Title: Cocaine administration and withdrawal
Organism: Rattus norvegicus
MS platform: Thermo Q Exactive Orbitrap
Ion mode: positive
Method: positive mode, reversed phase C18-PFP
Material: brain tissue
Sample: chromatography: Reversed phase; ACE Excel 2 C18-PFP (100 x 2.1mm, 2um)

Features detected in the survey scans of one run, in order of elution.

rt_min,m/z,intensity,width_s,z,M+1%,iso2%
5.46,511.6,5.7e4,2,1,48,-
5.46,620.2,4.8e4,2,-,-,-
5.46,469.5,4.4e4,3,-,-,-
5.46,563.5,4.4e4,4,-,-,-
5.46,621.3,4.2e4,3,-,-,-
5.46,543.4,3.7e4,5,-,-,-
5.46,413.7,3.4e4,2,-,-,-
5.46,573.5,3.1e4,5,-,-,-
5.47,279.4,5.8e4,3,-,-,-
5.47,570.3,5.3e4,3,-,-,-
5.47,353.1,4.9e4,2,1,32,-
5.47,881.7,3.1e4,3,-,-,-
5.47,375.4,1.1e5,2,-,-,-
5.48,584.3,2.8e4,8,-,-,-
5.49,96.0,8.8e4,2,-,-,-
5.49,690.1,5.4e4,4,-,-,-
5.49,385.3,3.8e4,3,-,-,-
5.49,640.2,3.3e4,8,-,-,-
5.49,274.6,3.0e4,11,-,-,-
5.49,306.2,2.9e4,4,-,-,-
5.50,351.4,6.6e4,3,-,-,-
5.50,688.1,5.5e4,4,-,-,-
5.50,718.4,4.1e4,3,-,-,-
5.50,234.1,3.0e4,5,-,-,-
5.51,642.2,1.0e5,3,1,40,-
5.51,444.1,3.5e4,4,-,-,-
5.52,496.4,9.5e4,2,1,37,-
5.52,420.2,4.5e4,3,1,44,-
5.52,454.2,3.4e4,3,-,-,-
5.52,332.1,1.1e5,3,-,-,-
5.52,395.6,6.7e4,3,-,-,-
5.52,330.1,5.8e4,9,-,-,-
5.52,288.7,4.2e4,3,-,-,-
5.52,292.2,4.1e4,2,-,-,-
5.52,336.3,2.9e4,6,-,-,-
5.53,379.3,6.8e4,3,-,-,-
5.53,315.1,6.7e4,3,-,-,-
5.53,380.4,3.6e4,3,-,-,-
5.53,309.3,3.1e4,7,-,-,-
5.54,636.2,1.2e5,3,1,47,-
